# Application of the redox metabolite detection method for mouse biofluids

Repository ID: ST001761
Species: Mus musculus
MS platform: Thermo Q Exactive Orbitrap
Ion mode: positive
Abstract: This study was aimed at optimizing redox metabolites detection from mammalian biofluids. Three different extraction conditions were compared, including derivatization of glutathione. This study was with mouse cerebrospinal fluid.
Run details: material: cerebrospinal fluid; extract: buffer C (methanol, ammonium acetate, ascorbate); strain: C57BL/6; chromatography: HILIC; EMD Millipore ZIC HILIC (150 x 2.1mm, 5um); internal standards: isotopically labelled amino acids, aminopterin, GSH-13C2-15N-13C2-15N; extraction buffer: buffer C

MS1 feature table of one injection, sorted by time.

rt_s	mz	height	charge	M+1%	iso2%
563	173.092	4.2e4	-	-	-
563	261.144	4.0e4	-	-	-
563	278.124	4.0e4	-	-	-
563	111.117	3.6e4	-	-	-
563	685.201	3.4e4	-	-	-
563	74.098	3.4e4	-	-	-
563	155.045	3.3e4	-	-	-
563	173.165	3.3e4	-	-	-
563	362.211	3.3e4	-	-	-
563	122.060	3.0e4	-	-	-
563	686.199	2.9e4	-	-	-
563	340.393	2.9e4	-	-	-
563	394.352	2.9e4	-	-	-
564	256.092	9.5e4	-	-	-
564	397.022	8.6e4	-	-	-
564	191.040	5.7e4	-	-	-
564	190.118	5.2e4	-	-	-
564	281.012	4.4e4	-	-	-
566	419.017	8.1e4	-	-	-
566	289.079	6.2e4	-	-	-
566	301.998	5.7e4	-	-	-
566	179.064	4.2e4	-	-	-
566	539.055	3.9e4	-	-	-
566	150.127	2.9e4	-	-	-
566	374.063	2.5e4	-	-	-
566	305.268	2.3e4	-	-	-
567	413.000	7.6e4	-	-	-
567	340.087	7.2e4	-	-	-
567	380.972	5.2e4	-	-	-
567	318.968	3.2e4	-	-	-
567	185.117	2.7e4	-	-	-
567	386.080	2.5e4	-	-	-
569	188.055	1.1e5	-	-	-
569	144.138	4.7e4	-	-	-
569	383.067	3.5e4	-	-	-
569	225.071	3.5e4	-	-	-
569	465.376	3.5e4	-	-	-
569	197.154	3.4e4	-	-	-
569	311.094	3.2e4	-	-	-
569	183.149	3.1e4	-	-	-
569	188.129	3.1e4	-	-	-
569	219.097	3.0e4	-	-	-
569	261.120	2.8e4	-	-	-
569	142.086	2.8e4	-	-	-
569	361.365	2.7e4	-	-	-
569	605.026	2.5e4	-	-	-
569	472.339	2.4e4	-	-	-
569	211.169	2.4e4	-	-	-
569	301.139	2.4e4	-	-	-
569	154.050	2.2e4	-	-	-
569	203.143	2.0e4	-	-	-
570	179.048	6.6e4	-	-	-
570	236.977	5.7e4	-	-	-
570	398.983	3.9e4	-	-	-
570	153.127	3.9e4	-	-	-
570	290.098	3.7e4	-	-	-
570	362.069	3.7e4	-	-	-
570	145.170	3.3e4	-	-	-
570	183.101	2.6e4	-	-	-
570	369.053	2.6e4	-	-	-
570	100.024	2.5e4	-	-	-
572	342.139	7.9e4	-	-	-
572	374.036	5.2e4	-	-	-
572	476.394	4.5e4	-	-	-
572	248.016	3.5e4	-	-	-
572	317.047	3.1e4	-	-	-
572	90.091	2.8e4	-	-	-
572	186.149	2.7e4	-	-	-
572	131.118	2.7e4	-	-	-
572	434.003	2.6e4	-	-	-
572	215.035	2.3e4	-	-	-
572	405.299	2.1e4	-	-	-
572	137.096	1.7e4	-	-	-
573	435.012	7.1e4	-	-	-
573	229.022	6.5e4	-	-	-
573	435.300	3.3e4	-	-	-
573	280.027	2.5e4	-	-	-
573	110.071	2.5e4	-	-	-
573	311.050	1.9e4	-	-	-
575	236.124	5.8e4	-	-	-
575	200.201	2.6e4	-	-	-
575	521.381	2.6e4	-	-	-
575	189.148	1.8e4	-	-	-
576	242.985	4.8e4	-	-	-
576	149.060	3.6e4	-	-	-
576	277.994	2.7e4	-	-	-
576	127.075	2.5e4	-	-	-
576	708.487	2.4e4	-	-	-
576	246.001	2.2e4	-	-	-
578	351.043	6.7e4	-	-	-
578	249.096	5.5e4	-	-	-
578	210.087	2.9e4	-	-	-
578	89.055	2.6e4	-	-	-
579	385.096	5.7e4	-	-	-
579	263.073	5.1e4	-	-	-
579	180.159	2.3e4	-	-	-
579	141.139	1.8e4	-	-	-
581	198.037	8.2e4	-	-	-
581	153.071	5.0e4	-	-	-
581	220.019	4.8e4	-	-	-
